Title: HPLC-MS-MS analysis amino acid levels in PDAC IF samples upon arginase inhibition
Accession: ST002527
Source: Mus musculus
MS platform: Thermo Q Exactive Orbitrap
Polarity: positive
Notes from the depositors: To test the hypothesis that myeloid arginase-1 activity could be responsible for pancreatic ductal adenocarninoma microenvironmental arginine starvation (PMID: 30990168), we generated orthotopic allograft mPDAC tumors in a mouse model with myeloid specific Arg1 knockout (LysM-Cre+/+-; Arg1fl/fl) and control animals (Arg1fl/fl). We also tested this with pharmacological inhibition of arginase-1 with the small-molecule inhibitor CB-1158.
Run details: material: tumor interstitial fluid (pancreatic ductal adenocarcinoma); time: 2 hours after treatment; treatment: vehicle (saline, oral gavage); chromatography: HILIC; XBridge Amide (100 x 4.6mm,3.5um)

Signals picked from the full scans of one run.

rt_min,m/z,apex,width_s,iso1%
11.97,421.1481,5.4e4,19,-
11.97,449.2445,4.8e4,10,-
11.97,303.1081,4.7e4,34,-
11.97,419.0864,4.1e4,18,-
11.97,276.0403,3.4e4,18,-
11.97,320.0780,3.3e4,19,-
12.00,140.1695,2.5e5,10,-
12.00,377.1755,6.9e4,21,-
12.00,170.0923,5.6e4,40,-
12.00,247.1777,3.3e4,12,-
12.02,123.0550,6.6e5,12,-
12.02,121.0873,3.9e5,21,-
12.02,140.1166,2.9e5,26,-
12.02,260.1964,2.9e5,20,-
12.02,121.1003,2.7e5,40,-
12.02,211.2728,2.6e5,90,-
12.02,140.0482,2.6e5,6,-
12.02,140.1277,2.1e5,26,-
12.02,185.1179,1.9e5,9,-
12.02,358.2523,1.8e5,24,-
12.02,147.1055,1.3e5,16,-
12.02,74.0721,1.2e5,35,-
12.02,122.0360,8.7e4,10,-
12.02,140.8818,5.7e4,19,-
12.02,122.1043,5.1e4,16,-
12.02,280.1052,4.4e4,18,-
12.02,252.1438,4.1e4,61,-
12.02,139.1230,3.9e4,18,-
12.02,418.2425,3.5e4,113,-
12.02,256.0485,3.4e4,19,-
12.02,358.1806,3.2e4,21,-
12.04,122.1005,1.9e5,29,16
12.07,122.0932,1.4e5,32,-
12.07,77.0268,4.6e4,19,-
12.09,463.2597,6.0e4,19,-
12.09,280.0965,4.1e4,98,-
12.12,286.2129,1.9e5,19,-
12.12,190.1562,6.2e4,31,-
12.12,186.1332,5.5e4,21,-
12.12,185.2195,4.2e4,31,-
12.12,409.1824,3.9e4,18,-
12.12,138.1153,3.6e4,12,-
12.12,321.1303,3.1e4,28,-
12.17,105.0422,8.2e5,7,-
12.17,368.1918,7.3e4,22,-
12.17,163.1327,6.8e4,52,-
12.17,294.2271,6.6e4,19,-
12.17,91.0834,5.8e4,31,-
12.17,245.0647,4.5e4,49,-
12.17,153.1017,4.1e4,10,-
12.17,309.1648,4.1e4,37,-
12.17,171.1125,3.9e4,51,-
12.17,176.0917,3.4e4,10,-
12.17,155.1538,3.4e4,15,-
12.19,154.1234,7.2e5,31,-
12.19,175.1187,6.1e5,32,8
12.19,184.1298,4.7e5,34,-
12.19,207.1088,3.8e5,39,-
12.19,223.0827,3.6e5,36,-
12.19,207.0503,1.6e5,31,-
12.19,245.0805,1.4e5,36,-
12.19,187.1310,1.3e5,32,-
12.19,136.1000,1.0e5,36,-
12.19,167.1032,8.8e4,32,-
12.19,169.0941,7.7e4,28,-
12.19,130.0912,6.5e4,27,-
12.19,215.0645,5.6e4,27,-
12.19,324.2270,5.3e4,24,-
12.19,261.1998,4.8e4,21,-
12.19,245.1146,4.0e4,22,-
12.19,368.1323,3.9e4,22,-
12.19,338.1916,3.2e4,18,-
12.22,140.0892,2.0e5,15,-
12.22,154.1297,1.6e5,28,-
12.22,185.1380,9.2e4,31,-
12.22,189.1503,8.0e4,21,-
12.22,286.1069,7.1e4,33,-
12.22,147.0924,6.5e4,12,-
12.22,185.0984,6.0e4,27,-
12.22,185.1407,5.6e4,33,-
12.22,77.0912,5.4e4,162,-
12.22,131.0835,4.9e4,42,-
12.22,122.0477,4.3e4,25,-
12.22,160.0969,3.0e4,12,-
12.24,147.1175,1.5e5,34,-
12.24,185.1338,1.3e5,43,-
12.24,330.1773,9.2e4,28,-
12.24,140.1235,6.3e4,24,-
12.26,148.1096,2.1e5,34,-
12.26,189.1681,7.8e4,13,-
12.26,157.1308,5.0e4,31,-
12.26,183.1201,3.9e4,29,-
12.26,88.1120,3.6e4,13,-
12.26,223.0322,3.2e4,15,-
12.26,225.0807,3.1e4,13,-
12.26,183.1267,3.1e4,12,-
12.29,147.1067,1.9e5,33,-
12.29,140.1695,1.3e5,9,-
12.29,137.1162,1.1e5,31,-
12.29,147.1205,7.0e4,33,-
12.29,155.1215,6.2e4,7,-
12.29,130.0810,5.8e4,27,-
12.29,199.0906,5.2e4,40,-
12.29,253.0947,4.4e4,33,-
12.29,117.0842,4.0e4,10,-
12.29,89.0911,4.0e4,31,-
12.29,223.0242,3.8e4,40,-
12.29,99.0915,3.7e4,27,-
12.29,122.9642,3.1e4,45,-
12.32,84.0807,6.5e5,39,-
12.32,90.0945,1.5e5,40,-
12.32,163.1073,6.9e4,33,-
12.32,210.1960,5.9e4,52,-
12.32,101.1072,4.9e4,28,-
12.32,147.0472,4.0e4,36,-
12.32,188.1277,3.6e4,10,-
12.32,177.1089,3.3e4,27,-
12.32,229.1029,3.0e4,22,-
12.34,144.1379,3.1e4,28,-
12.36,79.9896,8.1e5,13,-
12.36,149.1166,1.1e5,33,-
12.36,155.1203,6.9e4,22,-
12.36,130.0818,5.2e4,12,-
12.36,185.1565,4.1e4,27,-
12.36,433.3299,3.9e4,42,-
12.36,147.1323,3.5e4,28,-
12.36,167.0891,2.9e4,16,-
12.39,369.2485,2.2e5,24,-
12.39,191.0763,1.5e5,37,-
12.39,228.2318,5.9e4,87,-
12.39,162.1255,4.3e4,21,-
12.39,352.1587,3.9e4,16,-
12.39,138.1157,3.7e4,19,-
12.39,242.2839,3.0e4,9,-
12.41,123.0551,7.3e5,47,-
12.41,144.1017,8.6e4,39,-
12.41,415.2103,4.6e4,57,-
12.41,105.0657,3.8e4,137,-
12.41,258.0041,3.5e4,71,-
12.41,432.2369,3.1e4,73,-
12.44,85.0840,3.2e4,20,-
12.46,370.2519,4.3e4,15,-
12.46,184.0797,3.4e4,26,-
12.49,117.0842,3.2e4,113,-
12.54,140.0476,6.5e4,15,-
12.57,129.0677,3.7e4,100,-
12.57,243.0988,3.4e4,59,-
12.59,260.1077,4.1e4,33,-
12.61,200.9964,3.2e4,73,-
12.72,146.1704,3.1e4,27,-
12.72,223.0079,3.0e4,43,-
12.72,155.1331,3.0e4,8,-
12.74,122.0796,5.9e4,23,-
12.74,184.0646,3.1e4,44,-
12.77,159.1487,3.5e4,40,-
12.87,140.1031,1.2e5,12,-
12.87,122.0935,3.5e4,8,-
12.95,325.1598,9.8e4,26,-
12.97,142.9479,6.2e4,96,-
13.00,175.1439,7.1e5,23,8
13.00,184.0815,2.9e4,18,-
13.02,123.0551,6.5e5,24,-
13.02,140.1027,9.1e4,32,-
13.05,98.9749,3.0e4,21,-
13.07,193.1544,2.1e5,14,-
13.10,262.0503,3.3e4,75,-
13.20,140.1033,6.8e4,32,-
13.20,298.1866,4.9e4,28,-
13.23,146.1589,3.6e4,47,-
13.23,119.1178,3.0e4,31,-
13.35,146.1712,3.2e4,34,-
13.38,206.1515,1.3e5,23,21
13.61,123.0551,6.6e5,18,-
13.61,83.0628,3.6e4,37,-
13.68,83.0631,4.2e4,8,-
13.74,123.0551,6.3e5,8,-
13.81,473.2636,5.9e4,11,-
13.81,434.3117,4.2e4,15,-
13.86,74.0964,6.4e5,83,-
13.89,123.0551,6.6e5,9,-
13.89,146.1588,3.9e4,50,-
13.96,146.1708,4.2e4,34,-
14.04,74.0963,6.6e5,6,-
14.12,146.1708,3.7e4,50,-
14.14,74.0964,7.8e5,8,-
14.17,83.0628,4.6e4,32,-
14.37,123.0551,6.5e5,32,-
14.73,146.1601,4.8e4,17,-
14.73,146.1710,4.8e4,29,-
